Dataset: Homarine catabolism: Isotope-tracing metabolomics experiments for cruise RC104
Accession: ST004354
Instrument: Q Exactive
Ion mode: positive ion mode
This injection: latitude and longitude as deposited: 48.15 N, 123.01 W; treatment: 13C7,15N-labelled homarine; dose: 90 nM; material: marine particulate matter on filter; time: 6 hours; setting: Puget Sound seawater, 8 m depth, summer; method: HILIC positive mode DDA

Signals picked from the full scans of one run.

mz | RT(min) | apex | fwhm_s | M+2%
305.9358 | 14.32 | 1.1e4 | 71 | -
323.9339 | 14.32 | 8.4e3 | 10 | -
158.1540 | 14.32 | 8.0e3 | 116 | -
138.9689 | 14.32 | 7.5e3 | 76 | -
365.8908 | 14.32 | 7.5e3 | 58 | -
162.9291 | 14.34 | 5.6e4 | 107 | -
154.9478 | 14.34 | 3.5e4 | 108 | -
125.0198 | 14.34 | 1.1e4 | 221 | -
436.3420 | 14.34 | 7.3e3 | 104 | -
319.9367 | 14.34 | 7.3e3 | 65 | -
98.9951 | 14.37 | 3.3e4 | 203 | -
202.9216 | 14.37 | 2.8e4 | 101 | -
62.9825 | 14.37 | 2.3e4 | 110 | -
261.1433 | 14.37 | 1.0e4 | 100 | -
252.9308 | 14.37 | 9.6e3 | 20 | -
340.0808 | 14.37 | 9.4e3 | 16 | -
88.0878 | 14.37 | 7.7e3 | 58 | -
128.1184 | 14.37 | 6.6e3 | 20 | -
170.9254 | 14.41 | 1.5e4 | 69 | -
143.0302 | 14.41 | 1.4e4 | 79 | -
184.0030 | 14.41 | 6.9e3 | 25 | -
324.2168 | 14.44 | 7.1e3 | 51 | -
298.9471 | 14.46 | 3.4e4 | 6 | -
223.9450 | 14.46 | 3.1e4 | 6 | -
258.9546 | 14.46 | 2.7e4 | 7 | -
257.9206 | 14.46 | 2.3e4 | 6 | -
282.9695 | 14.46 | 2.0e4 | 7 | -
358.2010 | 14.46 | 1.0e4 | 11 | -
240.9565 | 14.49 | 5.6e4 | 7 | -
142.9386 | 14.49 | 3.7e4 | 9 | -
284.1968 | 14.49 | 3.6e4 | 203 | -
299.9811 | 14.49 | 3.5e4 | 6 | -
297.8974 | 14.49 | 3.0e4 | 4 | -
322.9463 | 14.49 | 2.7e4 | 7 | -
338.9240 | 14.49 | 2.6e4 | 6 | -
315.9587 | 14.49 | 2.1e4 | 6 | -
348.9673 | 14.49 | 1.9e4 | 6 | -
274.9320 | 14.49 | 1.8e4 | 6 | -
364.9448 | 14.49 | 1.7e4 | 6 | -
284.0035 | 14.49 | 1.6e4 | 7 | -
166.0146 | 14.49 | 1.6e4 | 7 | -
400.9119 | 14.49 | 1.4e4 | 7 | -
384.9344 | 14.49 | 1.2e4 | 6 | -
95.0496 | 14.51 | 5.0e4 | 14 | -
257.1529 | 14.51 | 3.9e4 | 7 | -
520.3553 | 14.51 | 2.1e4 | 11 | -
281.9200 | 14.51 | 1.4e4 | 7 | -
371.8648 | 14.51 | 1.3e4 | 4 | -
493.9573 | 14.51 | 1.1e4 | 14 | -
257.9325 | 14.51 | 8.4e3 | 8 | -
189.0904 | 14.54 | 4.6e4 | 7 | -
204.9948 | 14.54 | 4.0e4 | 7 | -
270.1481 | 14.54 | 3.4e4 | 6 | -
202.0857 | 14.54 | 2.7e4 | 4 | -
494.8686 | 14.54 | 1.4e4 | 37 | -
136.9709 | 14.54 | 8.3e3 | 29 | -
252.1441 | 14.56 | 9.6e3 | 53 | -
716.8468 | 14.56 | 8.8e3 | 7 | -
702.8651 | 14.56 | 7.8e3 | 6 | -
106.0529 | 14.58 | 1.1e4 | 73 | -
99.0921 | 14.58 | 7.7e3 | 97 | -
73.0785 | 14.58 | 7.1e3 | 8 | -
94.5460 | 14.60 | 4.7e4 | 16 | -
172.1525 | 14.60 | 9.0e3 | 344 | -
181.1628 | 14.60 | 7.4e3 | 51 | -
88.0893 | 14.60 | 7.2e3 | 9 | -
103.0507 | 14.63 | 1.3e4 | 25 | -
296.9720 | 14.63 | 1.0e4 | 20 | -
217.1070 | 14.63 | 9.7e3 | 76 | -
296.9348 | 14.63 | 9.2e3 | 20 | -
163.0754 | 14.63 | 8.5e3 | 40 | -
368.9129 | 14.63 | 7.6e3 | 12 | -
160.0228 | 14.63 | 7.4e3 | 26 | -
179.0638 | 14.63 | 6.9e3 | 43 | -
368.9052 | 14.64 | 4.4e4 | 19 | -
177.9481 | 14.64 | 2.8e4 | 30 | -
222.9676 | 14.64 | 1.7e4 | 6 | -
262.0342 | 14.64 | 1.6e4 | 25 | -
256.2634 | 14.64 | 1.4e4 | 32 | -
252.9645 | 14.64 | 1.3e4 | 22 | -
469.9186 | 14.64 | 1.3e4 | 18 | -
294.9461 | 14.64 | 1.1e4 | 20 | -
827.9460 | 14.64 | 1.1e4 | 31 | -
448.8993 | 14.64 | 1.1e4 | 17 | -
367.9084 | 14.64 | 9.9e3 | 17 | -
708.4968 | 14.64 | 8.8e3 | 12 | -
229.1992 | 14.64 | 7.7e3 | 104 | -
261.9970 | 14.67 | 3.9e4 | 29 | -
712.9527 | 14.67 | 2.2e4 | 20 | -
220.9705 | 14.67 | 2.1e4 | 30 | -
409.9317 | 14.67 | 1.6e4 | 16 | -
367.0071 | 14.67 | 1.5e4 | 12 | -
274.2740 | 14.67 | 1.3e4 | 62 | -
881.9865 | 14.67 | 9.9e3 | 13 | -
151.0965 | 14.67 | 8.0e3 | 37 | -
95.0496 | 14.69 | 6.2e4 | 12 | -
460.9828 | 14.69 | 5.1e4 | 11 | -
367.9709 | 14.69 | 5.0e4 | 18 | -
364.0141 | 14.69 | 4.2e4 | 11 | -
365.0197 | 14.69 | 2.7e4 | 13 | -
577.9725 | 14.69 | 2.0e4 | 11 | -
711.9891 | 14.69 | 1.8e4 | 11 | -
134.0320 | 14.69 | 1.4e4 | 15 | -
264.0134 | 14.69 | 1.3e4 | 25 | -
690.9711 | 14.69 | 1.3e4 | 11 | -
823.4904 | 14.69 | 1.2e4 | 11 | -
153.9571 | 14.69 | 1.1e4 | 23 | -
252.0132 | 14.69 | 1.1e4 | 9 | -
228.2323 | 14.69 | 1.1e4 | 26 | -
254.9728 | 14.69 | 1.0e4 | 29 | -
186.1853 | 14.69 | 9.9e3 | 83 | -
220.0236 | 14.69 | 9.6e3 | 22 | -
370.9021 | 14.69 | 9.3e3 | 15 | -
129.0660 | 14.69 | 7.0e3 | 15 | -
249.0213 | 14.71 | 6.8e4 | 12 | -
294.9750 | 14.71 | 6.7e4 | 18 | -
134.0249 | 14.71 | 6.4e4 | 15 | -
810.9076 | 14.71 | 5.4e4 | 18 | 52
161.0591 | 14.71 | 5.2e4 | 18 | -
597.9590 | 14.71 | 4.2e4 | 13 | -
826.8852 | 14.71 | 4.1e4 | 16 | -
60.0582 | 14.71 | 3.9e4 | 30 | -
766.4929 | 14.71 | 3.8e4 | 13 | -
598.8924 | 14.71 | 3.7e4 | 13 | -
345.9887 | 14.71 | 3.6e4 | 13 | -
482.9650 | 14.71 | 3.5e4 | 20 | -
276.0529 | 14.71 | 3.2e4 | 18 | -
223.0055 | 14.71 | 2.4e4 | 32 | -
293.9908 | 14.71 | 1.8e4 | 19 | -
161.0961 | 14.71 | 1.8e4 | 522 | -
535.5067 | 14.71 | 1.8e4 | 16 | -
161.9706 | 14.71 | 1.7e4 | 30 | -
828.8812 | 14.71 | 1.7e4 | 9 | -
367.9585 | 14.71 | 1.7e4 | 18 | -
231.9946 | 14.71 | 1.7e4 | 11 | -
164.1363 | 14.71 | 1.5e4 | 71 | -
462.9788 | 14.71 | 1.3e4 | 8 | -
536.5045 | 14.71 | 1.3e4 | 8 | -
132.6324 | 14.71 | 1.2e4 | 13 | -
621.0350 | 14.71 | 1.2e4 | 16 | -
133.4250 | 14.71 | 1.1e4 | 15 | -
164.1282 | 14.71 | 1.1e4 | 29 | -
260.9982 | 14.71 | 1.1e4 | 18 | -
391.0466 | 14.71 | 9.1e3 | 15 | -
484.9605 | 14.71 | 9.1e3 | 13 | -
198.1278 | 14.71 | 9.1e3 | 45 | -
395.9513 | 14.71 | 8.8e3 | 19 | -
129.1024 | 14.71 | 8.1e3 | 37 | -
75.0941 | 14.71 | 7.9e3 | 90 | -
145.9855 | 14.71 | 7.9e3 | 29 | -
368.9424 | 14.73 | 4.3e4 | 18 | 28
650.5004 | 14.73 | 4.2e4 | 16 | -
765.4946 | 14.73 | 4.2e4 | 20 | -
880.4886 | 14.73 | 3.8e4 | 12 | 30
310.9525 | 14.73 | 2.8e4 | 19 | -
352.9284 | 14.73 | 2.6e4 | 18 | -
215.0893 | 14.73 | 2.2e4 | 31 | -
318.9915 | 14.73 | 2.2e4 | 19 | -
263.9941 | 14.73 | 1.9e4 | 26 | -
251.9155 | 14.73 | 1.4e4 | 15 | -
232.9993 | 14.73 | 1.3e4 | 16 | -
392.2874 | 14.73 | 1.0e4 | 84 | -
394.9550 | 14.73 | 9.9e3 | 11 | -
101.0350 | 14.73 | 8.8e3 | 96 | -
252.0216 | 14.73 | 7.9e3 | 8 | -
450.8878 | 14.73 | 7.9e3 | 30 | -
94.5466 | 14.76 | 4.6e4 | 22 | -
235.9505 | 14.76 | 3.3e4 | 20 | -
319.9879 | 14.76 | 2.9e4 | 23 | -
464.8768 | 14.76 | 1.4e4 | 13 | -
579.8708 | 14.76 | 1.2e4 | 12 | -
61.0485 | 14.76 | 1.2e4 | 29 | -
139.9879 | 14.76 | 1.0e4 | 21 | -
175.1230 | 14.76 | 9.6e3 | 137 | -
230.0845 | 14.76 | 8.4e3 | 54 | -
599.9545 | 14.76 | 7.6e3 | 19 | -
269.9262 | 14.76 | 7.3e3 | 19 | -
208.1909 | 14.76 | 7.1e3 | 14 | -
179.9812 | 14.76 | 6.7e3 | 16 | -
203.9980 | 14.78 | 5.0e4 | 32 | -
249.0184 | 14.78 | 2.9e4 | 16 | -
219.9781 | 14.78 | 2.2e4 | 29 | -
351.9324 | 14.78 | 2.0e4 | 19 | -
179.0097 | 14.78 | 1.8e4 | 20 | -
278.0117 | 14.78 | 1.4e4 | 30 | -
77.0393 | 14.78 | 9.9e3 | 81 | -
178.1227 | 14.78 | 9.2e3 | 72 | -
140.0818 | 14.78 | 8.5e3 | 39 | -
222.1125 | 14.78 | 7.9e3 | 30 | -
278.9688 | 14.78 | 7.3e3 | 19 | -
625.8398 | 14.78 | 7.3e3 | 36 | -
268.9509 | 14.78 | 7.3e3 | 22 | -
238.9811 | 14.78 | 7.3e3 | 27 | -
130.0500 | 14.78 | 6.8e3 | 14 | -
261.0045 | 14.80 | 4.8e4 | 30 | -
280.6612 | 14.80 | 9.0e3 | 18 | -
73.0403 | 14.80 | 8.6e3 | 42 | -
115.5574 | 14.80 | 7.9e3 | 28 | -
278.9618 | 14.83 | 4.2e4 | 25 | -
195.9588 | 14.83 | 2.1e4 | 35 | -
